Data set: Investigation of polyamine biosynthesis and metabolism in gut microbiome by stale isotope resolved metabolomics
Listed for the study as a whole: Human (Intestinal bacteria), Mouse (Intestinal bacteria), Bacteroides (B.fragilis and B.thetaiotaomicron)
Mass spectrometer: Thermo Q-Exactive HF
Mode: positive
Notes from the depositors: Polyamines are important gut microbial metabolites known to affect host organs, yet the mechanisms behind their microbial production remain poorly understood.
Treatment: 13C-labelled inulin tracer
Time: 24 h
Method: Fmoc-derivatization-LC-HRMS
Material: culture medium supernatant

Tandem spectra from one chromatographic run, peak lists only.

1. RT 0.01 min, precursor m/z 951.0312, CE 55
811.6750  100, 394.5752  90, 69.6758  72, 96.7436  71

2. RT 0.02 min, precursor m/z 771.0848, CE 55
566.3758  100, 456.3965  97, 225.1293  97, 175.8927  94, 133.8313  87, 188.9539  86, 146.0831  81

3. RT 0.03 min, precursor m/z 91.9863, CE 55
88.3695  100, 66.2486  95

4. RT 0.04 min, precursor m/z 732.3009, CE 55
480.9983  100, 468.8679  98, 324.3882  90, 202.8457  81, 256.3066  78

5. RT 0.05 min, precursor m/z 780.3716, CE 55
91.8817  100, 118.4202  97, 345.2411  94, 108.3822  92, 77.0360  89, 54.8790  88

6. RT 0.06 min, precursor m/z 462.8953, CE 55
116.7981  100, 149.1432  84, 61.0404  83, 102.1560  70, 102.8952  69, 52.6620  62

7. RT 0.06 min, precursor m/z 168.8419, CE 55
132.1347  100, 147.1606  96, 98.0981  93, 110.9975  86, 79.0482  85, 163.0139  85, 130.8231  84, 80.0016  84,
52.9579  83, 95.0100  83, 90.9430  82, 114.9938  80, 85.9455  80, 56.9874  78, 61.8992  78, 149.0623  77,
101.9825  77, 59.8909  76, 86.8911  76, 146.0259  76, 93.8827  76, 60.0403  75, 66.0414  74, 136.9328  73,
114.9481  73, 56.0546  72, 76.9026  72, 109.8896  72, 61.0331  70, 73.0632  70

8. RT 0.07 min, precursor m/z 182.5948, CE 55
95.2194  100, 103.7770  98, 119.2389  91, 89.7831  89, 54.6293  84, 67.3039  78

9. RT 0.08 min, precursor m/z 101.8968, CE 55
96.6429  100, 91.8783  79, 65.3155  79, 61.7654  78, 60.4346  78, 55.1241  74

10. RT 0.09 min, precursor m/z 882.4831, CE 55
640.1104  100, 436.3462  97, 621.3604  94, 114.9112  93, 262.2277  91, 210.0356  90, 86.9136  86, 162.9371  83

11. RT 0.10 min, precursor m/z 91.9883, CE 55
80.3584  100, 66.6118  92, 67.8395  88, 66.9990  80, 50.5919  79

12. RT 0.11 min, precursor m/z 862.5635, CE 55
668.2404  100, 243.9976  83, 274.4942  82, 185.4938  79, 307.1450  78, 176.4079  77, 100.5982  74, 142.2180  71,
89.2216  70

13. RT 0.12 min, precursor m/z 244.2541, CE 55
58.7355  100, 187.4611  98, 64.8318  86, 93.6527  84, 90.4780  81, 76.5959  80

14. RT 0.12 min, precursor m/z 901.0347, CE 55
285.3418  100, 115.0180  94, 147.9784  92, 138.8349  88, 448.2014  88, 241.8502  85, 165.9643  82

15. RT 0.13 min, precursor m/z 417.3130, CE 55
100.0070  100, 231.2589  100, 150.8688  88, 250.1876  86, 261.1010  83, 207.9622  83, 107.9692  76, 50.0582  60

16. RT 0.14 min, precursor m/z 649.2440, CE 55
404.4961  100, 554.9561  93, 593.1283  88, 464.8982  87, 544.6847  82, 504.9437  81, 138.9053  80, 60.9397  68

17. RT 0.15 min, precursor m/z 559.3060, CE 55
504.4881  100, 151.9995  94, 167.0250  81, 59.0376  72

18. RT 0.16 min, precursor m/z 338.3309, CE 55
105.2613  100, 84.4350  83, 95.5710  78, 63.8399  73

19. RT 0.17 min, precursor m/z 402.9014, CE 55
378.2492  100, 311.4216  85, 129.9739  81, 224.1782  80, 73.1124  79, 71.6924  76, 95.2962  74, 59.6317  67,
65.7123  64

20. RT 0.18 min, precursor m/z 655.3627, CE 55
642.8529  100, 641.8326  85, 159.8342  76, 253.8255  74

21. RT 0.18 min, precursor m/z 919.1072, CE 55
604.0800  100, 887.2061  95, 520.4147  91, 279.2962  77, 67.9186  76

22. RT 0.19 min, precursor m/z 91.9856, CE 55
85.1989  100, 84.0691  96, 60.5443  95, 63.7350  90, 64.2770  89, 85.3971  88, 70.7494  85, 67.5276  84,
71.4677  82, 51.8951  79

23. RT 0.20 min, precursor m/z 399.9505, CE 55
194.8817  100, 51.1389  81, 375.4684  78, 110.4839  76, 111.7403  75, 57.7154  72

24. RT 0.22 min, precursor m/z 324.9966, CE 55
178.2066  100, 240.9870  93, 61.0422  77, 65.8929  76

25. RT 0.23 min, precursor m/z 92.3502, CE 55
78.0304  100, 76.6296  95, 67.8803  94, 58.7285  94

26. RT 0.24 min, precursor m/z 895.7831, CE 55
143.2002  100, 736.6946  98, 154.5998  93, 67.3265  88, 95.4191  81, 97.6241  81, 79.9237  76, 72.3312  75

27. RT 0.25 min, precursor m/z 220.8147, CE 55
136.5349  100, 115.6960  90, 77.2760  87, 78.1572  86, 51.4815  84, 154.3503  80, 171.3245  79, 51.5026  77,
63.9931  75, 66.0475  74, 52.7858  70

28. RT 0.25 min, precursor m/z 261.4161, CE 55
65.8026  100, 219.0874  93, 166.8388  90, 251.6831  89, 55.4551  71

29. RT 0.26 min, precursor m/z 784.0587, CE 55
506.6519  100, 185.7981  95, 678.2413  94, 266.7077  93

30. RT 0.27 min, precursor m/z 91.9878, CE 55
83.6382  100, 72.4494  89, 62.9920  89, 66.6059  87, 56.5249  83, 65.1619  73
